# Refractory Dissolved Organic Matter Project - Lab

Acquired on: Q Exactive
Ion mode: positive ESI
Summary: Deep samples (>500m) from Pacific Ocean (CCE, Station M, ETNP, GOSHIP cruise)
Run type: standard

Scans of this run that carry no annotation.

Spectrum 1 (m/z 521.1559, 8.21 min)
TOP (> 50 %) at m/z 57.9109 / 85.0639 / 89.0411 / 91.0536 / 93.0692 / 95.0847 / 102.0490 / 105.0689 / 117.0692 / 119.0848 / 129.0689 / 131.0846 / 133.0676 / 133.1007 / 143.0846 / 145.1005 / 147.1153 / 157.1002 / 161.0957 / 169.1000 / 171.1156 / 489.1640.
HIGH (15–50 %) at m/z 79.0537 / 81.0692 / 107.0847 / 121.1002 / 135.0798 / 141.0725 / 159.1158 / 173.1314 / 183.1165 / 185.1313 / 199.1475 / 212.9750 / 213.1269 / 423.0908.

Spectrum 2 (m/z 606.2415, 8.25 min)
TOP (> 50 %) at m/z 606.2407.
HIGH (15–50 %) at m/z 478.3294.
MID (4–15 %) at m/z 229.1813 / 256.2048 / 479.3331.
LOW (≤ 4 %) at m/z 214.1574 / 216.1728 / 228.1738 / 230.1851 / 257.2087 / 338.2844 / 352.2984 / 353.3055 / 434.3394 / 435.3436 / 464.3167 / 480.3360 / 562.2524 / 563.2534.

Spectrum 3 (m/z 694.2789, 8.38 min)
TOP (> 50 %) at m/z 566.3653.
MID (4–15 %) at m/z 58.0368 / 62.0260 / 62.0733 / 142.9259 / 147.9931 / 166.0634 / 199.2122 / 278.9243 / 289.1885 / 319.1574 / 383.4181 / 475.3431 / 567.1620 / 586.2150.

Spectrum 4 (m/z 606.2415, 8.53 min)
TOP (> 50 %) at m/z 606.2406.
MID (4–15 %) at m/z 229.1813 / 256.2048 / 478.3290 / 479.3353 / 562.2512.
LOW (≤ 4 %) at m/z 214.1579 / 216.1737 / 228.1734 / 230.1850 / 242.1895 / 257.2082 / 338.2826 / 352.2981 / 353.3031 / 420.3233 / 434.3391 / 435.3456 / 464.3134 / 480.3397 / 563.2535.

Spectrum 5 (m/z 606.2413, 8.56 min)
TOP (> 50 %) at m/z 606.2351.
MID (4–15 %) at m/z 229.1818 / 256.2053 / 478.3300 / 479.3358 / 562.2485.
LOW (≤ 4 %) at m/z 53.0611 / 84.9682 / 103.0508 / 112.0579 / 144.1490 / 161.1049 / 178.0062 / 215.8398 / 216.1744 / 230.1867 / 257.2084 / 280.8632 / 299.9693 / 338.2832 / 352.2994 / 420.3222 / 434.3395 / 435.3485 / 448.6816 / 454.7428 / 464.3172 / 480.3449 / 524.2925.

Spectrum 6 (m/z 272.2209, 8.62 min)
TOP (> 50 %) at m/z 272.0608 / 272.3206.
MID (4–15 %) at m/z 271.3176 / 272.1164 / 272.2937.
LOW (≤ 4 %) at m/z 271.0487 / 272.1527 / 272.2012 / 272.2357.

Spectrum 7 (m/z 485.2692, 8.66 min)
TOP (> 50 %) at m/z 285.2410.
HIGH (15–50 %) at m/z 139.0147 / 286.2444.
MID (4–15 %) at m/z 201.0335 / 213.0512 / 405.2376.
LOW (≤ 4 %) at m/z 177.0301.

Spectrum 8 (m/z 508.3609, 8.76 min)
TOP (> 50 %) at m/z 508.3610.
LOW (≤ 4 %) at m/z 158.1170.

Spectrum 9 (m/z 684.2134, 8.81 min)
TOP (> 50 %) at m/z 520.3244.
HIGH (15–50 %) at m/z 521.3276 / 522.3399.
MID (4–15 %) at m/z 346.1844 / 386.2159 / 426.2465 / 523.3418 / 556.3011.
LOW (≤ 4 %) at m/z 132.1013 / 520.2272 / 684.2104.

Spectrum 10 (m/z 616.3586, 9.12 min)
TOP (> 50 %) at m/z 313.1530 / 314.1561 / 518.3808.
HIGH (15–50 %) at m/z 500.3694 / 519.3836.
MID (4–15 %) at m/z 78.0255 / 89.9764 / 92.0344 / 127.1262 / 156.1005 / 292.1136 / 298.3242 / 315.1621 / 318.1455 / 429.2882 / 476.0454 / 482.3626 / 493.2521 / 494.2649 / 520.5475 / 598.3423 / 599.3596.
LOW (≤ 4 %) at m/z 67.9006 / 190.9436 / 230.1414 / 475.0161.

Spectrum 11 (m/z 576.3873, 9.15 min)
TOP (> 50 %) at m/z 576.3874.
MID (4–15 %) at m/z 64.0432.
LOW (≤ 4 %) at m/z 73.0291 / 91.0558 / 93.0715 / 413.2678 / 414.2703.

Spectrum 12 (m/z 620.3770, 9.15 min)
TOP (> 50 %) at m/z 69.0462.
HIGH (15–50 %) at m/z 57.9556 / 58.9025 / 60.9519 / 83.0086 / 84.0613 / 104.1204 / 134.8501 / 138.9718 / 156.9892 / 163.0745 / 221.1519 / 516.2064.

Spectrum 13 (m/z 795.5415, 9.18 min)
TOP (> 50 %) at m/z 795.5403.
LOW (≤ 4 %) at m/z 795.2792 / 795.3568 / 795.4153.

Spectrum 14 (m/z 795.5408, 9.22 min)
TOP (> 50 %) at m/z 795.5402.
LOW (≤ 4 %) at m/z 795.2729 / 795.3569 / 795.4163.

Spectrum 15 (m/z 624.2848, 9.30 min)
TOP (> 50 %) at m/z 526.3093.
HIGH (15–50 %) at m/z 508.2985 / 624.2844.
MID (4–15 %) at m/z 156.1011 / 434.2612 / 490.2884 / 525.3156 / 588.2650 / 606.2740.
LOW (≤ 4 %) at m/z 526.2110 / 532.2363.

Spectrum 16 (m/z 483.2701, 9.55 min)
TOP (> 50 %) at m/z 104.1062 / 483.2698.
HIGH (15–50 %) at m/z 105.1095 / 184.0723.
MID (4–15 %) at m/z 86.0958 / 185.0761.
LOW (≤ 4 %) at m/z 124.9990.

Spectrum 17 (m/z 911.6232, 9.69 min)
TOP (> 50 %) at m/z 911.6226.
LOW (≤ 4 %) at m/z 416.6663.

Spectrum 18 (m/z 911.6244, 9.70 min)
TOP (> 50 %) at m/z 911.6244.
LOW (≤ 4 %) at m/z 911.3075 / 911.3990 / 911.4717.

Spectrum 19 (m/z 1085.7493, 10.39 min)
TOP (> 50 %) at m/z 1085.7499.
LOW (≤ 4 %) at m/z 52.9404 / 54.0307 / 77.9567 / 85.9881 / 101.8648 / 107.9223 / 122.8818 / 132.9975 / 154.9573 / 188.9469 / 224.0168 / 248.8288 / 304.2412 / 332.1321 / 529.8066 / 550.8579 / 561.8830 / 572.7062 / 647.9897 / 661.2298 / 666.1204 / 953.8386 / 982.5578 / 1008.5665 / 1029.4595.

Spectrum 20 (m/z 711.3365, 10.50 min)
TOP (> 50 %) at m/z 711.3355.
MID (4–15 %) at m/z 79.0366.
LOW (≤ 4 %) at m/z 79.0411 / 638.3041 / 639.3077 / 652.3234.

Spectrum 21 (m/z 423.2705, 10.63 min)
TOP (> 50 %) at m/z 95.0850 / 109.1009 / 123.1164 / 169.0460 / 183.0620 / 225.1091 / 363.2510 / 405.2771 / 405.3170.
HIGH (15–50 %) at m/z 69.0696 / 81.0694 / 83.0851 / 97.1009 / 107.0845 / 111.1163 / 121.1003 / 123.0795 / 133.1003 / 135.1162 / 145.1003 / 147.1157 / 149.1317 / 155.0302 / 159.1154 / 171.1156 / 173.0950 / 173.1305 / 201.1261 / 211.1478 / 247.1474 / 267.1729 / 344.0766 / 349.0768 / 359.2586 / 391.2678 / 407.9733.

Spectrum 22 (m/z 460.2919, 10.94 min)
TOP (> 50 %) at m/z 404.2045.
HIGH (15–50 %) at m/z 347.1392 / 348.1425 / 403.2016.
MID (4–15 %) at m/z 210.1844 / 242.2103 / 291.0768.
LOW (≤ 4 %) at m/z 123.1159 / 292.0802 / 310.3094 / 404.1610.

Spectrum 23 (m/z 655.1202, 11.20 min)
TOP (> 50 %) at m/z 185.1527 / 567.2910.
HIGH (15–50 %) at m/z 51.0096 / 52.9653 / 84.9907 / 107.1310 / 122.0137 / 167.0527 / 175.0385 / 208.9850 / 214.7949 / 223.0161 / 223.2476 / 223.2740 / 233.8059 / 236.0322 / 247.1706 / 343.1894 / 364.6674 / 390.1263 / 517.7042 / 527.3252 / 528.5056 / 554.0850 / 610.9767 / 618.4322 / 629.6364.

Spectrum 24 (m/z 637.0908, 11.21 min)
TOP (> 50 %) at m/z 91.0571 / 97.9111 / 116.8946 / 146.8170 / 167.0558 / 198.8100 / 239.0950 / 308.2041 / 350.1483 / 352.9399 / 519.4084 / 579.7394.

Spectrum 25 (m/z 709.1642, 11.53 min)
TOP (> 50 %) at m/z 709.1640.
LOW (≤ 4 %) at m/z 51.0580 / 55.0852 / 57.9477 / 58.9153 / 63.8957 / 90.1250 / 98.0353 / 104.9293 / 105.9937 / 109.0045 / 128.0579 / 132.0736 / 137.8251 / 228.9217 / 246.9467 / 313.7508 / 383.9670 / 405.1449 / 448.3561 / 474.0254 / 493.4921 / 533.5440 / 637.3405.

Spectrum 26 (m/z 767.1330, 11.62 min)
TOP (> 50 %) at m/z 767.1318.
MID (4–15 %) at m/z 248.8156 / 371.1654 / 379.3177 / 517.9535.
LOW (≤ 4 %) at m/z 55.9594 / 78.9209 / 114.0544 / 216.2641.

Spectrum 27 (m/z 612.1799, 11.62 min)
TOP (> 50 %) at m/z 239.0939 / 355.0682 / 357.0663.
HIGH (15–50 %) at m/z 91.0567 / 114.0727 / 167.0546 / 240.0947 / 241.0906 / 285.0081 / 299.0602 / 300.0609 / 301.0580 / 356.0688 / 375.0766 / 420.9912.
MID (4–15 %) at m/z 93.0537 / 149.0441 / 168.0546 / 169.0507 / 221.0834 / 223.0791 / 268.9765 / 270.9734 / 286.0084 / 287.0095 / 288.9848 / 303.0188 / 304.0197 / 305.0177 / 344.9746 / 346.9729 / 373.0783 / 374.0795 / 417.0317 / 418.9923 / 419.9933.

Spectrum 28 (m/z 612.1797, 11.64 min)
TOP (> 50 %) at m/z 239.0936 / 355.0679 / 357.0658.
HIGH (15–50 %) at m/z 91.0566 / 114.0726 / 167.0544 / 240.0939 / 241.0905 / 285.0078 / 299.0602 / 301.0573 / 356.0687 / 375.0766 / 420.9905.
MID (4–15 %) at m/z 149.0442 / 168.0540 / 169.0511 / 221.0831 / 225.0415 / 268.9773 / 269.9775 / 270.9743 / 286.0082 / 287.0078 / 288.9851 / 300.0602 / 303.0190 / 304.0190 / 305.0183 / 344.9752 / 346.9713 / 373.0768 / 374.0795 / 417.0326 / 418.9920 / 419.9930.

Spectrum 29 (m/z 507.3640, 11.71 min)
TOP (> 50 %) at m/z 507.3670.
LOW (≤ 4 %) at m/z 77.0192 / 177.1251 / 178.0651 / 183.0616 / 191.1144 / 197.0768 / 211.0924 / 290.3568 / 293.1745 / 321.2023 / 335.9568 / 352.3721 / 371.1615 / 397.3463 / 405.2968 / 419.3127 / 433.3285 / 447.3387 / 481.1656.

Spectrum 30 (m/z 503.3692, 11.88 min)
TOP (> 50 %) at m/z 503.3662.
MID (4–15 %) at m/z 55.9299 / 385.1753.
LOW (≤ 4 %) at m/z 56.0504 / 75.9304 / 87.0994 / 92.9151 / 117.0073 / 167.0537 / 182.8396 / 264.1153 / 299.0615 / 471.3440 / 489.5415.
